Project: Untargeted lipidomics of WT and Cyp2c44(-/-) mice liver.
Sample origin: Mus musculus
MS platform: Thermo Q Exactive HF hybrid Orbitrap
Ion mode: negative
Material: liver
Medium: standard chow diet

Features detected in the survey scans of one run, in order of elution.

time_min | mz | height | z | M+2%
1.63 | 409.164 | 6.0e5 | - | -
1.63 | 436.183 | 3.9e5 | - | -
1.63 | 341.858 | 3.7e5 | - | -
1.63 | 381.193 | 2.8e5 | - | -
1.63 | 424.183 | 2.7e5 | - | -
1.63 | 423.181 | 2.6e5 | - | -
1.63 | 397.165 | 2.4e5 | - | -
1.65 | 521.261 | 8.7e5 | 1 | -
1.65 | 443.229 | 8.5e5 | - | -
1.65 | 359.208 | 6.5e5 | - | -
1.65 | 494.225 | 5.4e5 | - | -
1.65 | 411.203 | 4.6e5 | - | -
1.65 | 342.856 | 4.4e5 | - | -
1.65 | 283.156 | 3.7e5 | - | -
1.65 | 243.160 | 3.6e5 | - | -
1.65 | 450.199 | 3.2e5 | - | -
1.65 | 510.220 | 2.6e5 | - | -
1.65 | 448.184 | 2.5e5 | - | -
1.65 | 421.164 | 2.4e5 | - | -
1.65 | 367.177 | 2.4e5 | - | -
1.65 | 562.253 | 1.6e5 | - | -
1.67 | 505.266 | 1.1e6 | 1 | -
1.67 | 535.277 | 8.4e5 | - | -
1.67 | 389.198 | 6.1e5 | - | -
1.67 | 579.303 | 5.7e5 | - | -
1.67 | 501.271 | 5.1e5 | - | -
1.67 | 467.207 | 4.5e5 | - | -
1.67 | 347.208 | 4.4e5 | - | -
1.67 | 423.144 | 3.6e5 | - | -
1.67 | 427.234 | 3.5e5 | - | -
1.67 | 369.193 | 3.4e5 | - | -
1.67 | 450.162 | 3.3e5 | - | -
1.67 | 492.209 | 3.1e5 | - | -
1.67 | 251.129 | 3.0e5 | - | -
1.67 | 215.129 | 3.0e5 | - | -
1.67 | 508.240 | 2.6e5 | - | -
1.67 | 574.295 | 2.3e5 | - | -
1.67 | 493.301 | 2.0e5 | - | -
1.67 | 568.263 | 2.0e5 | - | -
1.69 | 489.271 | 1.0e6 | 1 | -
1.69 | 211.098 | 8.6e5 | - | -
1.69 | 399.203 | 7.8e5 | - | -
1.69 | 498.291 | 6.2e5 | - | -
1.69 | 417.250 | 4.4e5 | - | -
1.69 | 269.140 | 4.4e5 | - | -
1.69 | 285.171 | 4.1e5 | - | -
1.69 | 227.129 | 3.9e5 | - | -
1.69 | 552.268 | 3.5e5 | - | -
1.69 | 255.161 | 2.9e5 | - | -
1.69 | 480.209 | 2.8e5 | - | -
1.69 | 305.198 | 2.7e5 | - | -
1.69 | 508.204 | 2.6e5 | - | -
1.69 | 393.169 | 2.6e5 | - | -
1.69 | 297.172 | 2.5e5 | - | -
1.69 | 506.225 | 2.5e5 | - | -
1.69 | 425.219 | 2.3e5 | - | -
1.69 | 462.199 | 2.3e5 | - | -
1.69 | 453.192 | 2.3e5 | - | -
1.69 | 536.236 | 2.3e5 | - | -
1.69 | 481.187 | 2.2e5 | - | -
1.69 | 437.218 | 2.2e5 | - | -
1.69 | 365.198 | 2.0e5 | - | -
1.69 | 534.221 | 2.0e5 | - | -
1.69 | 309.076 | 1.9e5 | - | -
1.69 | 592.302 | 1.9e5 | - | -
1.69 | 504.210 | 1.9e5 | - | -
1.69 | 496.242 | 1.8e5 | - | -
1.69 | 606.281 | 1.7e5 | - | -
1.69 | 523.236 | 1.7e5 | - | -
1.69 | 663.360 | 1.7e5 | - | -
1.69 | 548.277 | 1.7e5 | - | -
1.71 | 493.266 | 7.0e5 | - | -
1.71 | 239.129 | 6.2e5 | - | -
1.71 | 563.308 | 5.8e5 | 1 | -
1.71 | 465.199 | 5.3e5 | - | -
1.71 | 459.261 | 4.8e5 | - | -
1.71 | 550.254 | 3.1e5 | - | -
1.71 | 287.187 | 2.9e5 | - | -
1.71 | 482.189 | 2.7e5 | - | -
1.71 | 538.252 | 2.7e5 | - | -
1.71 | 517.301 | 2.5e5 | - | -
1.71 | 522.220 | 2.4e5 | - | -
1.71 | 637.345 | 2.3e5 | - | -
1.71 | 496.205 | 2.2e5 | - | -
1.71 | 566.246 | 2.2e5 | - | -
1.71 | 464.216 | 2.1e5 | - | -
1.71 | 578.286 | 2.0e5 | - | -
1.71 | 608.296 | 2.0e5 | - | -
1.71 | 675.360 | 1.9e5 | - | -
1.71 | 554.247 | 1.9e5 | - | -
1.71 | 488.259 | 1.7e5 | - | -
1.71 | 546.261 | 1.7e5 | - | -
1.73 | 307.908 | 7.4e5 | - | -
1.73 | 315.182 | 5.5e5 | - | -
1.73 | 403.234 | 5.1e5 | - | -
1.73 | 547.312 | 4.9e5 | 1 | -
1.73 | 471.260 | 4.0e5 | - | -
1.73 | 537.292 | 2.7e5 | - | -
1.73 | 313.121 | 2.7e5 | - | -
1.73 | 524.236 | 2.6e5 | - | -
1.73 | 475.292 | 2.4e5 | - | -
1.73 | 329.198 | 2.1e5 | - | -
1.73 | 423.203 | 1.8e5 | - | -
1.75 | 401.219 | 7.9e5 | 1 | -
1.75 | 408.152 | 5.2e5 | - | -
1.75 | 306.910 | 3.6e5 | - | -
1.75 | 469.244 | 3.1e5 | - | -
1.75 | 345.229 | 3.0e5 | - | -
1.75 | 520.242 | 2.4e5 | - | -
1.75 | 623.329 | 2.2e5 | - | -
1.75 | 605.355 | 2.2e5 | - | -
1.75 | 505.301 | 1.9e5 | - | -
1.75 | 317.198 | 1.6e5 | - | -
1.75 | 592.264 | 1.4e5 | - | -
1.77 | 413.219 | 1.1e6 | 1 | -
1.77 | 323.151 | 5.3e5 | - | -
1.77 | 381.133 | 4.6e5 | - | -
1.77 | 343.213 | 4.6e5 | - | -
1.77 | 466.193 | 4.1e5 | - | -
1.77 | 439.175 | 3.2e5 | - | -
1.77 | 221.119 | 2.3e5 | - | -
1.77 | 536.275 | 2.1e5 | - | -
1.77 | 308.907 | 1.8e5 | - | -
1.79 | 461.277 | 3.4e5 | - | -
1.79 | 360.176 | 2.2e5 | - | -
1.79 | 498.221 | 2.1e5 | - | -
1.79 | 403.271 | 1.8e5 | - | -
1.79 | 490.232 | 1.5e5 | - | -
1.79 | 612.289 | 1.3e5 | - | -
1.81 | 257.140 | 7.1e5 | - | -
1.81 | 335.128 | 5.4e5 | - | -
1.81 | 253.145 | 4.7e5 | - | -
1.81 | 473.276 | 4.2e5 | - | -
1.81 | 327.182 | 3.3e5 | - | -
1.81 | 214.969 | 2.0e5 | - | -
1.81 | 596.295 | 1.7e5 | - | -
1.81 | 657.315 | 1.3e5 | - | -
1.82 | 299.187 | 1.1e6 | - | -
1.82 | 399.240 | 5.3e5 | - | -
1.82 | 337.167 | 4.6e5 | - | -
1.82 | 383.209 | 4.4e5 | - | -
1.82 | 341.198 | 3.9e5 | - | -
1.82 | 455.207 | 2.2e5 | - | -
1.82 | 531.318 | 2.0e5 | - | -
1.82 | 583.275 | 1.5e5 | - | -
1.82 | 375.240 | 1.4e5 | - | -
1.84 | 482.225 | 2.5e5 | - | -
1.87 | 329.234 | 5.5e5 | - | -
1.87 | 271.192 | 5.4e5 | - | -
1.87 | 415.216 | 3.8e5 | - | -
1.87 | 545.315 | 2.7e5 | - | -
1.87 | 556.263 | 1.4e5 | - | -
1.87 | 671.330 | 1.2e5 | - | -
1.87 | 253.109 | 1.1e5 | - | -
1.89 | 241.145 | 7.8e5 | - | -
1.89 | 325.203 | 5.4e5 | - | -
1.89 | 473.258 | 2.5e5 | - | -
1.89 | 472.263 | 1.3e5 | - | -
1.89 | 389.256 | 1.2e5 | - | -
1.90 | 497.292 | 1.1e6 | - | -
1.90 | 311.187 | 4.2e5 | - | -
1.90 | 213.150 | 3.5e5 | - | -
1.90 | 533.297 | 2.7e5 | - | -
1.90 | 419.266 | 2.6e5 | - | -
1.90 | 531.299 | 1.5e5 | - | -
1.90 | 546.298 | 1.2e5 | - | -
1.90 | 495.241 | 1.1e5 | - | -
1.92 | 439.235 | 5.1e5 | - | -
1.92 | 269.176 | 4.8e5 | - | -
1.92 | 275.151 | 1.4e5 | - | -
1.92 | 580.263 | 9.6e4 | - | -
1.95 | 313.203 | 3.0e5 | - | -
1.95 | 349.203 | 2.8e5 | - | -
1.95 | 453.174 | 1.7e5 | - | -
1.95 | 477.308 | 1.5e5 | - | -
1.95 | 209.119 | 1.5e5 | - | -
1.95 | 337.203 | 1.1e5 | - | -
1.95 | 211.134 | 1.0e5 | - | -
1.95 | 532.282 | 9.8e4 | - | -
1.95 | 566.284 | 9.3e4 | - | -
1.97 | 547.330 | 8.6e5 | 1 | -
1.97 | 455.155 | 1.8e5 | - | -
1.97 | 652.322 | 1.1e5 | - | -
1.98 | 447.189 | 4.7e5 | - | -
1.98 | 476.249 | 2.2e5 | - | -
1.98 | 464.178 | 2.0e5 | - | -
1.98 | 404.157 | 1.4e5 | - | -
1.98 | 499.292 | 1.3e5 | - | -
1.98 | 251.129 | 1.0e5 | - | -
1.98 | 554.247 | 9.6e4 | - | -
2.00 | 285.208 | 7.4e5 | - | -
2.00 | 373.224 | 4.9e5 | - | -
2.00 | 381.229 | 3.5e5 | - | -
2.00 | 207.103 | 2.5e5 | - | -
2.00 | 395.208 | 2.3e5 | - | -
2.00 | 351.183 | 2.2e5 | - | -
2.00 | 301.203 | 2.1e5 | - | -
2.00 | 423.203 | 2.1e5 | - | -
2.00 | 353.198 | 2.1e5 | - | -
2.00 | 390.213 | 1.4e5 | - | -
